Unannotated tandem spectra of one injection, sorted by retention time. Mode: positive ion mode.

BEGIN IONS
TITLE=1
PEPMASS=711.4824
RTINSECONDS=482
89.031 3
115.050 3
117.065 4
186.105 3
197.094 3
234.161 3
295.142 3
351.217 3
365.094 7
366.108 4
367.098 3
409.257 4
417.252 3
424.259 3
446.276 3
447.285 4
475.301 6
475.819 3
495.257 3
496.265 3
496.324 3
505.337 5
527.162 3
551.320 5
552.335 4
563.360 3
607.402 5
608.395 3
637.410 2
663.457 12
664.454 7
708.494 5
709.452 3
711.482 100
END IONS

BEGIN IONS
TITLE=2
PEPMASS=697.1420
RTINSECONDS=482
81.001 3
99.054 2
175.111 2
181.066 3
186.106 3
201.112 2
233.157 2
305.144 2
313.188 3
361.205 2
365.097 10
375.239 3
389.240 3
409.269 4
424.260 2
424.772 3
433.275 2
438.282 2
453.295 2
460.300 3
482.305 3
505.329 4
512.318 3
527.155 16
528.156 6
563.375 2
622.420 2
656.943 3
693.457 2
693.700 4
695.363 2
697.142 100
END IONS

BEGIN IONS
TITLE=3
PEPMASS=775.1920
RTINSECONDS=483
99.052 4
115.047 2
117.066 6
133.062 4
147.080 3
157.100 6
173.076 3
175.112 3
176.117 5
197.095 2
215.130 3
233.157 2
313.190 2
365.101 4
371.233 2
389.237 3
396.241 2
409.260 3
425.258 3
437.194 3
438.290 2
454.275 2
460.291 2
467.303 6
483.808 4
505.329 5
512.319 4
526.340 2
547.356 3
563.376 3
570.371 4
679.463 3
771.492 5
772.502 4
773.506 5
775.192 100
END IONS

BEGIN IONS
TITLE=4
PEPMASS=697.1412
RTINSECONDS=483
175.114 2
181.066 2
193.003 2
201.111 2
233.158 2
273.173 4
365.099 10
365.207 2
366.222 2
371.734 2
380.235 2
389.240 2
409.270 3
424.770 2
431.276 2
438.787 3
447.288 3
453.796 3
519.331 2
527.155 11
528.166 3
529.162 2
569.374 4
597.484 2
693.206 3
693.713 3
693.957 3
695.404 2
695.448 2
697.140 100
END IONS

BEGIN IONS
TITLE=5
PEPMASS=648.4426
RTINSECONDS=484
175.108 3
176.044 2
233.162 3
234.051 3
242.834 3
273.155 2
313.189 2
353.176 3
365.099 9
366.094 2
380.235 2
389.245 6
409.268 3
409.755 3
410.259 2
437.179 2
438.282 4
447.287 5
525.850 3
563.387 2
621.417 5
626.854 3
645.425 7
645.493 9
645.550 3
645.672 12
645.924 7
646.170 4
646.433 5
646.489 4
646.683 3
648.441 100
END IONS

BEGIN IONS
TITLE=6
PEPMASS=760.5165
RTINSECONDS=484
101.043 3
117.065 3
133.062 2
157.100 4
158.106 3
177.091 3
267.157 3
331.200 2
351.215 2
365.099 8
389.239 3
403.238 3
409.259 3
447.288 4
453.288 3
461.289 4
463.285 2
490.307 6
491.318 2
504.324 3
505.329 3
526.333 2
548.353 3
549.354 2
554.365 2
563.374 3
635.420 3
651.447 2
665.438 2
725.470 2
758.561 3
760.516 100
END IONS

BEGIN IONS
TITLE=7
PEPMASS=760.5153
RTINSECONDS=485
80.999 2
115.049 3
117.064 4
151.063 4
157.097 2
175.114 4
177.092 2
215.131 2
244.141 2
274.157 2
295.134 2
365.096 7
389.253 2
431.271 3
432.267 2
432.763 2
433.268 3
439.779 2
453.294 2
496.320 2
519.339 2
519.835 2
527.147 3
562.359 2
563.378 2
577.373 2
584.382 2
679.468 2
689.217 3
690.208 2
737.494 2
757.460 2
758.022 2
758.514 4
758.999 2
760.515 100
END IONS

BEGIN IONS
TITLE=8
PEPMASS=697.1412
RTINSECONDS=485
117.064 4
133.061 4
186.103 6
205.126 4
233.155 3
317.152 3
331.205 3
337.202 2
365.094 19
366.101 3
424.272 4
425.271 3
433.270 3
438.277 3
447.288 3
496.325 3
503.322 3
511.328 3
527.161 15
528.158 7
540.349 3
563.372 4
575.380 2
575.437 2
575.499 3
576.378 3
593.380 3
651.419 2
657.437 3
693.486 3
693.721 5
693.962 5
694.433 3
694.506 3
695.434 3
697.141 100
END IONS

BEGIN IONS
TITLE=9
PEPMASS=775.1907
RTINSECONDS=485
99.052 4
108.062 3
117.064 6
133.060 3
144.055 2
157.101 5
175.114 5
177.092 6
186.105 4
202.098 3
244.155 3
260.145 3
365.101 7
389.240 4
425.254 5
437.184 3
438.285 2
447.286 4
454.276 4
467.300 6
479.285 3
483.290 3
505.331 5
527.153 2
541.342 3
563.379 3
611.395 2
665.436 3
679.461 4
723.487 2
737.516 4
762.495 3
771.497 6
772.512 3
773.501 7
775.191 100
END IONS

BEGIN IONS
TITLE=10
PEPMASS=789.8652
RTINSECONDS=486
115.049 9
117.066 10
133.064 5
156.049 3
157.098 5
175.111 3
206.123 3
233.160 4
342.214 3
351.212 6
365.096 7
366.099 4
380.235 4
389.229 4
425.759 3
438.280 5
447.282 5
461.298 4
465.261 4
475.307 4
476.794 3
505.317 6
506.322 3
527.153 3
541.344 3
564.372 4
584.881 3
621.415 3
650.917 3
679.449 9
737.508 7
760.506 3
786.556 5
787.438 5
789.866 100
END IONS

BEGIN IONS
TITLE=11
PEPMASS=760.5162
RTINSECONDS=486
87.015 3
99.053 2
117.065 3
133.064 2
157.101 3
186.104 3
206.120 2
215.128 4
233.160 2
273.173 2
313.185 3
365.098 8
380.238 2
380.736 3
432.768 2
438.790 2
447.287 5
469.218 2
505.331 2
518.340 2
519.330 3
525.345 2
526.830 3
527.168 3
547.361 2
548.846 4
554.388 2
577.371 3
679.455 3
737.503 3
751.513 2
757.586 3
758.493 4
760.515 100
END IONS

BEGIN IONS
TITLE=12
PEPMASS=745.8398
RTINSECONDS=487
80.998 2
115.050 2
117.066 8
133.063 2
157.097 3
165.076 3
175.109 3
215.131 3
233.158 4
245.139 2
273.172 2
365.091 5
372.228 3
389.239 4
409.269 3
410.254 4
439.273 2
446.280 2
447.284 3
482.810 3
484.285 2
497.824 3
555.357 3
556.347 2
591.376 2
613.416 2
681.444 3
689.220 3
691.982 2
709.377 6
729.473 2
743.439 7
743.610 4
745.838 100
END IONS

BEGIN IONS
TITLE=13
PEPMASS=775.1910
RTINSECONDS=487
81.002 3
99.052 4
115.047 4
117.064 7
133.060 3
164.995 3
175.113 5
176.046 3
177.090 5
186.106 4
255.133 4
273.174 3
339.178 4
365.098 11
389.237 3
396.236 4
409.258 3
438.282 3
467.301 4
483.297 3
506.336 3
512.321 3
537.320 3
541.341 5
570.368 4
599.386 3
606.392 3
621.401 5
665.427 4
679.463 4
769.503 4
771.484 6
772.490 5
773.499 9
775.191 100
END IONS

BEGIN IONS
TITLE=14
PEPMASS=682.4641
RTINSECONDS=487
108.059 2
117.065 7
133.064 4
157.080 2
176.010 3
177.093 2
186.104 3
215.123 3
344.203 2
365.100 5
371.236 3
402.248 3
409.759 3
431.774 2
443.206 2
447.283 4
453.291 4
489.818 3
491.322 5
495.263 2
505.346 2
551.326 4
607.406 4
621.419 3
663.462 3
678.950 5
679.200 8
679.460 7
680.364 3
680.449 5
682.464 100
END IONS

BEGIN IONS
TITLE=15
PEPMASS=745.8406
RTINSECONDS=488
86.066 2
117.065 4
175.115 4
179.100 3
186.103 4
215.128 3
353.198 3
365.097 4
371.230 3
401.246 3
410.246 2
437.269 3
438.272 3
438.777 2
439.272 3
449.270 3
458.300 2
468.790 2
533.347 3
555.860 3
563.380 3
583.377 2
584.879 2
607.399 2
613.408 4
621.420 3
679.456 6
689.219 6
690.214 3
709.386 5
723.493 2
737.495 3
738.507 3
743.439 8
745.839 100
END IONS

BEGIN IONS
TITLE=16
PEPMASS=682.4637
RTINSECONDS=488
117.063 5
175.113 4
176.050 3
186.107 3
342.211 2
351.206 2
365.096 4
366.116 2
373.231 3
389.251 3
402.251 3
409.265 3
409.772 3
431.277 2
433.271 2
438.277 5
448.295 3
460.799 2
467.290 3
491.318 3
496.323 3
505.328 4
506.337 2
527.149 3
563.380 2
564.378 3
584.886 2
664.449 3
675.807 2
679.199 6
679.435 7
680.407 2
680.492 3
682.464 100
END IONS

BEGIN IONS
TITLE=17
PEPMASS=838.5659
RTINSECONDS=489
115.051 4
117.063 9
175.112 7
186.105 3
217.112 3
244.149 3
267.161 4
291.203 3
313.183 3
363.190 3
365.098 6
371.222 3
433.255 3
447.275 4
453.274 4
462.277 4
505.319 5
549.131 3
563.381 4
607.399 7
613.381 3
621.415 5
679.451 3
694.439 3
723.474 4
737.509 5
760.494 3
781.529 5
795.534 3
836.577 3
838.564 100
END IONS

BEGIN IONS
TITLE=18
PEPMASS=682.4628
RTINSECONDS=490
99.052 3
117.065 5
175.115 3
179.095 2
186.106 2
335.199 2
365.093 3
373.230 3
380.237 5
389.239 6
431.267 2
489.807 2
491.314 2
505.328 2
517.342 2
518.336 2
523.285 2
525.837 2
527.156 2
547.363 3
554.365 2
563.381 3
607.399 2
625.387 2
679.445 3
680.449 3
682.464 100
END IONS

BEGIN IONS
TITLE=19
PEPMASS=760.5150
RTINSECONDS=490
81.000 6
87.015 3
99.055 3
105.044 4
115.049 5
133.061 3
157.083 3
157.099 7
175.114 9
186.104 4
345.197 3
361.208 3
365.097 8
383.202 3
431.275 5
432.267 6
439.259 3
461.281 7
463.281 3
489.301 4
490.303 9
490.814 5
497.808 4
505.333 5
505.999 3
519.324 4
527.156 4
548.354 4
563.380 6
577.385 5
679.451 4
689.214 4
756.494 4
758.999 3
760.517 100
END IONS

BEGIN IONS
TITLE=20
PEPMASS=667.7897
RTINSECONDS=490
81.001 3
108.058 2
117.064 4
157.081 2
163.041 3
186.100 3
233.154 2
244.152 2
322.195 2
365.099 4
380.235 3
380.742 2
409.767 3
438.274 3
447.285 3
448.292 2
467.304 2
467.802 3
468.310 2
496.325 2
496.830 2
505.329 3
525.344 4
527.153 2
554.370 2
563.382 3
603.406 3
607.387 2
621.425 3
664.487 2
665.413 2
667.788 100
END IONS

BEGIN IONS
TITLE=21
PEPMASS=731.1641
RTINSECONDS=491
115.049 3
133.059 3
175.113 2
176.045 2
186.101 3
206.123 2
337.196 2
359.211 2
365.095 4
366.098 4
371.237 2
402.248 2
408.250 2
409.260 3
438.270 4
447.293 4
489.335 2
496.326 2
504.319 2
505.325 4
519.311 2
563.372 4
591.390 4
621.416 2
665.445 2
678.456 3
679.455 3
686.430 2
687.441 4
727.461 4
727.599 2
728.461 7
729.412 6
729.483 4
729.552 3
731.162 100
END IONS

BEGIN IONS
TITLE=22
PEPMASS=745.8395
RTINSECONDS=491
99.052 2
101.068 2
117.065 3
132.078 2
157.100 3
175.113 3
177.097 2
186.104 2
233.158 3
331.206 2
402.250 2
409.259 3
438.279 2
439.272 3
446.279 2
447.289 3
467.295 3
468.292 2
496.328 2
504.314 2
505.324 2
527.150 2
563.364 2
642.418 2
679.461 3
689.218 3
690.215 2
737.501 2
741.229 2
742.462 2
743.436 4
743.575 2
745.838 100
END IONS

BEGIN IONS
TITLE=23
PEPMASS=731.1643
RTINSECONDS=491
99.051 3
117.065 5
118.067 2
133.059 2
157.100 3
172.087 2
175.112 3
186.101 2
351.217 2
360.209 2
365.098 2
371.232 2
389.236 2
409.256 5
438.279 3
446.279 3
446.779 3
447.288 5
460.296 2
505.326 4
533.354 2
535.347 2
549.345 3
563.373 3
603.405 2
620.911 2
679.455 2
680.466 3
687.449 3
723.487 2
727.453 5
728.466 7
729.478 6
729.595 2
729.641 3
731.164 100
END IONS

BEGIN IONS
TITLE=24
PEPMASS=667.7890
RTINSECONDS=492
117.064 3
162.979 2
175.116 3
176.051 1
186.105 2
215.127 2
233.160 2
239.118 2
242.832 2
313.194 2
331.194 2
342.199 2
351.716 3
365.096 5
371.234 1
388.747 2
389.245 4
409.254 4
438.288 2
447.298 2
467.313 3
496.821 2
499.295 2
505.327 3
506.332 2
527.149 3
563.372 2
621.420 2
664.461 3
667.790 100
END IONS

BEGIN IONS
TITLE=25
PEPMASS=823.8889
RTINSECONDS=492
87.013 5
99.050 5
117.063 7
133.061 3
144.052 3
157.104 4
166.102 3
215.133 4
233.156 5
365.098 6
447.288 3
454.272 4
476.291 4
476.794 3
484.303 3
505.328 3
527.334 4
534.337 4
537.386 4
563.366 4
585.363 3
592.376 3
606.901 3
672.444 4
679.465 4
686.465 3
689.215 4
701.953 4
738.488 3
796.548 3
820.631 4
821.021 3
821.530 4
821.789 4
822.041 4
823.892 100
END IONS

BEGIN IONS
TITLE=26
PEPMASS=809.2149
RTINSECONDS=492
99.051 6
115.047 3
117.067 7
186.103 5
215.125 5
233.161 4
260.148 3
325.108 3
349.173 3
365.094 4
417.257 3
418.253 4
431.291 3
432.266 4
446.284 6
447.290 3
447.772 4
467.300 3
496.321 3
504.312 3
505.331 3
537.390 3
548.349 3
563.859 3
564.375 3
591.395 3
621.400 3
680.464 3
689.219 4
697.437 4
737.510 3
795.538 3
806.781 3
807.278 3
807.550 3
809.214 100
END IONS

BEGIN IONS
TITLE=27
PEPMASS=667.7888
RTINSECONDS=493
117.065 2
127.015 2
137.084 1
157.105 2
175.108 1
179.014 1
186.102 2
233.160 2
313.189 2
323.137 2
331.198 2
342.214 1
365.095 2
380.234 5
380.739 2
389.244 4
390.245 2
437.179 2
438.278 2
438.780 1
447.287 3
461.281 2
467.306 3
467.803 2
496.325 2
496.827 2
505.334 3
525.844 1
554.361 1
563.376 2
621.422 2
664.481 2
667.787 100
END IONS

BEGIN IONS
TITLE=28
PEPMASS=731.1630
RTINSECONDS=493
103.046 2
115.047 3
117.064 2
157.101 2
165.079 3
175.113 2
186.106 3
194.106 2
273.170 2
331.195 3
351.215 3
365.097 5
380.247 2
409.261 4
417.259 5
417.756 3
447.284 2
453.284 2
496.325 2
504.325 3
505.332 3
527.151 2
533.348 4
562.870 2
563.377 3
591.393 2
621.414 3
679.465 3
686.431 4
687.451 4
718.974 2
727.464 5
728.472 6
729.473 10
729.623 3
731.164 100
END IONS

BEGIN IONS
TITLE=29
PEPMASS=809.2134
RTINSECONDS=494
81.000 4
99.053 6
117.063 3
145.054 3
151.060 3
159.114 2
244.154 4
365.098 4
373.225 2
375.234 3
419.261 2
425.252 3
447.268 4
454.287 2
454.777 3
475.298 2
476.292 3
497.316 3
527.163 2
534.332 3
547.356 2
549.351 3
563.864 3
564.345 2
570.363 2
584.382 3
592.374 3
606.896 3
607.399 2
621.412 3
679.457 3
690.219 2
693.450 2
795.542 3
807.644 2
809.215 100
END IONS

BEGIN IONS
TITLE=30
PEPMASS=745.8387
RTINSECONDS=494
117.064 5
133.060 3
175.111 6
177.091 3
186.103 6
233.157 3
331.203 3
401.244 3
404.199 3
447.288 4
467.801 4
468.296 3
487.320 3
497.313 5
505.306 4
525.349 3
526.835 3
527.166 3
527.339 3
563.383 3
592.384 3
624.414 3
629.393 3
642.420 3
679.459 4
679.938 3
689.221 5
729.966 3
743.439 10
743.572 3
743.616 4
743.674 3
744.238 4
745.840 100
END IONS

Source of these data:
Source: Amycolatopsis sp. AA4
MS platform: impact HD
Strain: AA4
Genome: CP024894
Extract: 50% methanol in water
Medium: ISP2 agar
Method: C18 reversed phase, positive ESI, Q-TOF (impact HD)
Time: 4 days
Dataset: Amycolatopsis sp AA4 - small dataset
